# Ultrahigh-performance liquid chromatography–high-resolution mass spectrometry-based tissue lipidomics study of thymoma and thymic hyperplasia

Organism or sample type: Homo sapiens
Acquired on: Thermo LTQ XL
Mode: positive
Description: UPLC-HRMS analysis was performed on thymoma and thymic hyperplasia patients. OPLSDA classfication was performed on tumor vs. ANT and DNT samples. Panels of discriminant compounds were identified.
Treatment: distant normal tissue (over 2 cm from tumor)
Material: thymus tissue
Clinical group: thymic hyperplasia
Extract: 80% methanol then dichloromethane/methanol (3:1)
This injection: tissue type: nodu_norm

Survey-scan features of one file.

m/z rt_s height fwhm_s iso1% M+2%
754.539 304 7.2e4 19 30 -
704.521 304 3.2e4 12 40 -
742.537 304 8.3e3 8 48 -
675.676 305 3.7e4 6 49 -
774.564 305 2.8e4 11 43 11
856.583 305 2.5e4 12 72 -
727.574 305 1.4e4 23 55 -
384.330 305 1.1e4 13 - -
804.552 305 8.3e3 8 60 -
379.355 306 1.8e4 13 - -
385.340 306 7.6e3 8 - -
370.257 307 1.2e4 8 46 -
771.522 307 9.4e3 10 54 -
382.332 308 2.6e4 23 - -
434.323 308 1.9e4 14 25 -
267.983 308 1.7e4 14 - -
274.018 308 1.4e4 12 - -
356.352 308 1.3e4 21 - -
409.018 308 1.1e4 15 - -
356.316 308 9.4e3 22 - -
116.082 308 8.2e3 13 - -
383.400 308 7.7e3 9 - -
243.989 308 7.4e3 13 - -
259.967 309 2.5e4 12 - -
412.378 309 2.3e4 33 23 -
355.368 309 2.2e4 16 - -
360.324 309 1.9e4 12 18 -
265.009 309 1.7e4 9 - -
223.149 309 1.7e4 13 - -
231.971 309 1.6e4 13 - -
336.326 309 1.5e4 16 - -
251.144 309 1.5e4 19 - -
283.019 309 1.2e4 14 - -
287.074 309 1.1e4 13 - -
487.039 309 8.3e3 14 - -
244.191 309 8.0e3 21 - -
114.066 310 6.3e4 79 - -
433.367 310 3.3e4 12 - -
384.358 310 2.2e4 22 - -
790.558 310 2.0e4 22 55 37
438.346 310 1.2e4 12 - -
523.519 310 7.5e3 9 - -
730.567 310 7.4e3 12 - -
422.303 311 6.6e4 14 19 -
386.354 311 4.6e4 20 - -
478.461 311 4.3e4 11 27 -
105.042 311 3.7e4 11 - -
540.498 311 1.7e4 17 - -
415.357 311 1.0e4 8 - -
733.546 311 9.2e3 19 - -
384.374 311 7.8e3 29 - -
428.388 312 1.0e4 15 - -
788.522 313 2.4e4 14 47 -
476.409 313 2.3e4 17 - -
434.370 313 9.4e3 14 - -
224.957 313 9.1e3 14 - -
189.098 313 8.9e3 11 - -
806.532 314 2.5e4 9 52 17
384.935 314 1.3e4 18 - -
677.559 315 5.7e4 15 44 -
806.543 315 2.8e4 15 - -
190.106 315 1.9e4 13 - -
806.622 315 1.6e4 11 52 -
806.647 315 1.3e4 5 42 -
806.642 315 1.2e4 14 45 -
806.500 315 1.1e4 15 51 -
806.510 315 1.1e4 13 51 107
746.511 315 9.4e3 15 50 -
384.366 315 8.9e3 20 - -
384.324 315 8.6e3 9 - -
828.549 316 1.0e4 12 44 -
338.328 316 7.5e3 21 - -
477.412 316 7.5e3 13 - -
384.337 316 1.9e4 6 38 -
200.115 317 1.2e4 13 - -
338.335 317 9.2e3 18 - -
201.645 317 7.5e3 15 - -
783.562 318 1.4e4 8 - -
738.505 318 1.0e4 12 45 -
151.036 318 9.5e3 8 - -
806.604 319 2.8e4 13 58 -
198.243 319 1.8e4 21 - -
436.342 320 3.8e4 39 - -
562.392 320 7.4e3 19 - -
689.583 321 1.6e4 16 38 -
200.119 321 1.2e4 9 - -
429.420 322 9.5e3 8 - -
780.592 322 8.1e3 15 - -
130.159 323 2.1e4 55 - -
721.586 324 7.3e4 15 34 8
756.524 324 1.6e4 12 47 -
384.336 325 1.7e4 7 - -
692.521 326 1.7e4 10 37 -
446.434 327 7.8e3 13 - -
115.123 329 3.2e4 53 - -
273.254 329 1.5e4 42 - -
783.539 330 1.5e4 16 - -
783.527 330 8.4e3 10 - -
116.143 331 4.5e4 54 - -
466.534 331 8.0e3 18 40 -
